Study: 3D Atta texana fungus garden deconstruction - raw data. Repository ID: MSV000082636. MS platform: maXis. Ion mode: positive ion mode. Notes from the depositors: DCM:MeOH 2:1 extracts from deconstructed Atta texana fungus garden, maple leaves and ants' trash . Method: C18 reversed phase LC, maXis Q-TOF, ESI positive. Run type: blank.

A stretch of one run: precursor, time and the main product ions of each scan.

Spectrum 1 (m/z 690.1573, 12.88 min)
[
241.0920; 22
301.0583; 22
360.0276; 23
361.0273; 27
431.0846; 25
520.0004; 20
540.0089; 81
541.0118; 25
602.0250; 100
690.1609; 90
]

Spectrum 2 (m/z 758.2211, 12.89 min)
[
167.0556; 52
225.0435; 24
239.0957; 46
299.0622; 100
300.0630; 19
355.0698; 22
359.0277; 61
360.0298; 15
415.0355; 25
429.0883; 22
]

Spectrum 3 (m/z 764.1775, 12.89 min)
[
239.0923; 56
299.0610; 90
300.0626; 57
301.0592; 81
361.0279; 75
677.9629; 70
695.9796; 100
721.9556; 97
739.9576; 55
764.1758; 99
]

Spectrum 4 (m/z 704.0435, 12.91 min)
[
287.0063; 8
359.0338; 7
495.1768; 8
584.2398; 8
602.0219; 23
622.0296; 40
623.0407; 7
644.0151; 100
646.0371; 6
685.9759; 11
]

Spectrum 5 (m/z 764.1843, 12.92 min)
[
167.0541; 43
299.0628; 100
300.0607; 52
301.0573; 52
361.0263; 40
602.0233; 37
677.9598; 73
695.9761; 72
739.9685; 48
764.1780; 74
]

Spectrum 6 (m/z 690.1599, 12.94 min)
[
225.0468; 20
239.0950; 27
359.0279; 17
361.0253; 29
362.0261; 37
519.9980; 21
540.0073; 86
602.0298; 100
638.9804; 20
690.1595; 72
]

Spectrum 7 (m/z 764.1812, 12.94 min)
[
167.0556; 51
239.0952; 49
299.0606; 48
301.0613; 56
359.0305; 36
361.0230; 56
602.0224; 47
677.9637; 83
695.9722; 100
764.1796; 63
]

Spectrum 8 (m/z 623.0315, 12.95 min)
[
331.9530; 13
393.9708; 23
413.9774; 15
415.9714; 14
455.9874; 22
475.9929; 23
477.9894; 41
540.0065; 100
558.0170; 34
623.0320; 96
]

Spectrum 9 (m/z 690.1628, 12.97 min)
[
167.0554; 19
169.0499; 20
225.0410; 19
355.0714; 18
360.0298; 23
361.0247; 33
540.0021; 79
602.0246; 100
648.9889; 20
690.1585; 51
]

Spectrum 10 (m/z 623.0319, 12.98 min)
[
331.9543; 13
393.9708; 24
413.9767; 17
415.9730; 15
455.9876; 21
475.9936; 25
477.9898; 40
540.0057; 100
558.0159; 31
623.0316; 91
]

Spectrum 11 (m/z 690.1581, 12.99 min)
[
360.0310; 22
361.0293; 42
362.0274; 20
433.0841; 19
519.9969; 25
540.0090; 76
582.0193; 22
602.0219; 100
603.0328; 21
690.1598; 66
]

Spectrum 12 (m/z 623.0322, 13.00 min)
[
393.9704; 24
413.9763; 13
415.9722; 15
455.9861; 21
475.9938; 20
477.9889; 38
540.0059; 100
541.0076; 13
558.0153; 36
623.0310; 96
]

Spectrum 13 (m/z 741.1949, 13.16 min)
[
167.0549; 54
225.0425; 22
239.0971; 36
285.0094; 17
299.0638; 100
300.0616; 28
301.0603; 20
355.0650; 21
359.0298; 44
415.0358; 28
]

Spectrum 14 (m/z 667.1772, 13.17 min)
[
225.0443; 16
239.0942; 22
285.0120; 15
299.0600; 13
355.0720; 10
359.0273; 46
360.0271; 21
429.0846; 12
622.0286; 100
623.0287; 17
]

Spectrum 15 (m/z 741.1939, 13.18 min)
[
167.0548; 45
225.0427; 29
239.0943; 38
281.0520; 18
299.0621; 100
300.0632; 19
344.9715; 17
355.0682; 14
359.0300; 31
415.0374; 21
]

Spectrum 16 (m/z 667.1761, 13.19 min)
[
167.0548; 11
225.0403; 15
239.0943; 15
285.0112; 11
355.0735; 12
359.0281; 52
360.0289; 23
361.0229; 11
622.0302; 100
623.0306; 11
]

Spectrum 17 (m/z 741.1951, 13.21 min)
[
167.0557; 60
225.0431; 24
239.0964; 38
281.0517; 19
299.0620; 100
300.0638; 27
301.0595; 13
344.9794; 18
359.0302; 56
360.0301; 15
]

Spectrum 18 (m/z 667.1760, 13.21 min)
[
167.0562; 25
225.0447; 20
239.0949; 23
285.0121; 11
355.0688; 12
359.0295; 50
360.0298; 19
361.0266; 17
622.0291; 100
623.0352; 25
]

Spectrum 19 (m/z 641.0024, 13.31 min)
[
237.0887; 20
240.0929; 12
281.1339; 11
413.8875; 11
454.8870; 10
484.4671; 11
528.6948; 15
602.0240; 100
603.0256; 21
638.1506; 11
]

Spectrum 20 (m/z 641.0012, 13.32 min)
[
181.0212; 15
237.0802; 66
238.0985; 26
299.0758; 16
317.2091; 17
408.0099; 19
468.3553; 19
540.0062; 21
551.1981; 19
602.0272; 100
]

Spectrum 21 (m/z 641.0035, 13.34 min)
[
237.0804; 11
239.0750; 27
239.1102; 15
460.9281; 18
488.9249; 10
515.1151; 10
582.0109; 12
602.0116; 100
603.0168; 26
]

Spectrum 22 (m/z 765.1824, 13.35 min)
[
169.0521; 15
225.0419; 18
299.0611; 21
361.0240; 25
677.9723; 30
695.9788; 35
721.9496; 20
739.9695; 26
763.1781; 100
765.1748; 41
]

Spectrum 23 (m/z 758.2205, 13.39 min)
[
167.0555; 60
225.0446; 28
239.0946; 45
299.0619; 100
300.0623; 22
301.0610; 19
355.0685; 26
359.0281; 78
360.0256; 18
415.0374; 26
]

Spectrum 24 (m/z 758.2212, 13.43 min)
[
167.0559; 46
225.0429; 23
239.0944; 43
281.0513; 14
299.0608; 100
355.0724; 20
359.0287; 47
360.0284; 17
361.0280; 14
415.0349; 24
]

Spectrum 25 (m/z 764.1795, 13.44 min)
[
167.0569; 76
239.0964; 46
299.0622; 100
300.0622; 63
301.0591; 59
357.0674; 52
361.0265; 68
677.9600; 70
695.9752; 83
764.1785; 67
]

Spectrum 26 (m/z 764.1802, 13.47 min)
[
167.0550; 95
225.0399; 40
239.0955; 51
299.0615; 66
300.0613; 100
301.0645; 74
361.0243; 39
602.0291; 48
677.9574; 42
764.1813; 73
]

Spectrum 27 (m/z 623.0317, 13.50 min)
[
331.9543; 12
393.9706; 22
413.9771; 14
415.9721; 15
455.9863; 22
475.9932; 24
477.9899; 41
540.0057; 100
558.0165; 35
623.0321; 92
]

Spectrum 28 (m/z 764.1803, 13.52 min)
[
167.0592; 54
169.0515; 35
299.0625; 45
300.0636; 40
301.0561; 51
346.9754; 31
357.0737; 33
361.0236; 57
677.9564; 56
764.1748; 100
]

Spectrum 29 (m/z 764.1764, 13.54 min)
[
167.0543; 100
242.0944; 44
299.0605; 81
300.0633; 60
301.0584; 69
602.0248; 58
622.0320; 40
677.9457; 52
695.9641; 61
764.1793; 88
]

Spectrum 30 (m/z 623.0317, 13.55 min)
[
393.9703; 24
413.9768; 14
415.9730; 14
455.9875; 20
475.9930; 23
477.9898; 38
540.0054; 100
541.0081; 12
558.0168; 36
623.0302; 88
]

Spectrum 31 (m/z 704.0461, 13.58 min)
[
239.0976; 6
285.0095; 8
357.0771; 5
475.0928; 5
602.0157; 33
619.7928; 5
622.0201; 6
644.0109; 100
645.0146; 11
646.0164; 6
]

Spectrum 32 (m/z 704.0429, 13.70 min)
[
343.0072; 6
355.0856; 10
523.0128; 7
533.9484; 7
602.0232; 22
622.0255; 7
622.0538; 9
644.0094; 100
645.0101; 16
685.9714; 10
]

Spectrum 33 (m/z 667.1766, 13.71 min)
[
167.0560; 22
225.0423; 16
239.0965; 14
285.0072; 12
355.0696; 17
356.0683; 9
359.0305; 41
540.0078; 13
622.0324; 100
623.0316; 16
]

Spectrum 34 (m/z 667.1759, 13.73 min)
[
167.0587; 12
225.0440; 8
239.0930; 15
299.0593; 9
359.0295; 30
360.0284; 17
361.0210; 13
429.0897; 12
622.0286; 100
623.0448; 12
]

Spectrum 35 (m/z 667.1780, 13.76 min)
[
149.0436; 10
167.0547; 13
225.0417; 10
239.0960; 13
299.0630; 10
343.0117; 8
355.0694; 8
359.0289; 30
622.0301; 100
623.0293; 13
]

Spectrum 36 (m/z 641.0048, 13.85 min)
[
237.0759; 31
460.8539; 9
517.9958; 14
519.9899; 9
538.0059; 10
540.0018; 27
602.0213; 100
603.0426; 14
623.0182; 9
640.9997; 34
]

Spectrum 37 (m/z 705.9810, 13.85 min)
[
427.4827; 9
457.9828; 7
521.9313; 7
599.9420; 7
602.0255; 46
622.0402; 15
623.9541; 7
644.0130; 100
645.0096; 8
705.9816; 29
]

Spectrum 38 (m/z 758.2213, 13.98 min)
[
167.0549; 46
225.0431; 25
239.0949; 44
299.0616; 100
300.0628; 35
344.9793; 19
355.0699; 31
359.0284; 81
360.0264; 24
415.0345; 30
]
